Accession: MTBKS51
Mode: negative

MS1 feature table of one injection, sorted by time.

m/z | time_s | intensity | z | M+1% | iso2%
121.028 | 240 | 3.9e1 | - | - | -
306.076 | 240 | 3.2e1 | - | - | -
427.102 | 240 | 2.7e1 | - | - | -
295.086 | 240 | 1.8e1 | - | - | -
769.215 | 240 | 3.7e1 | - | - | -
661.220 | 241 | 3.8e1 | - | - | -
146.943 | 241 | 9.1e0 | - | - | -
153.093 | 242 | 5.5e1 | - | - | -
223.134 | 242 | 4.7e1 | - | - | -
530.115 | 242 | 4.3e1 | - | - | -
421.164 | 242 | 3.9e1 | - | - | -
617.266 | 242 | 2.5e1 | - | - | -
828.307 | 242 | 2.5e1 | - | - | -
205.126 | 242 | 1.9e1 | - | - | -
434.218 | 242 | 3.9e1 | - | - | -
492.109 | 242 | 2.6e1 | - | - | -
585.032 | 242 | 8.5e0 | - | - | -
118.997 | 242 | 8.4e0 | - | - | -
587.159 | 243 | 1.0e1 | - | - | -
517.166 | 243 | 5.1e0 | - | - | -
134.983 | 243 | 5.1e0 | - | - | -
183.016 | 243 | 1.6e1 | - | - | -
247.060 | 244 | 9.5e0 | - | - | -
146.939 | 245 | 1.3e1 | - | - | -
682.234 | 245 | 1.0e1 | - | - | -
116.932 | 246 | 3.6e1 | - | - | -
173.875 | 246 | 9.1e0 | - | - | -
739.178 | 246 | 9.1e0 | - | - | -
162.987 | 247 | 9.8e0 | - | - | -
134.992 | 247 | 1.4e1 | - | - | -
102.950 | 248 | 2.6e1 | - | - | -
145.925 | 248 | 7.2e0 | - | - | -
358.033 | 249 | 1.0e1 | - | - | -
381.085 | 249 | 9.1e0 | - | - | -
483.062 | 249 | 6.1e0 | - | - | -
649.177 | 249 | 2.3e1 | - | - | -
960.395 | 250 | 1.6e1 | - | - | -
1360.336 | 250 | 1.0e1 | - | - | -
748.267 | 250 | 7.1e0 | - | - | -
551.179 | 251 | 5.4e1 | - | - | -
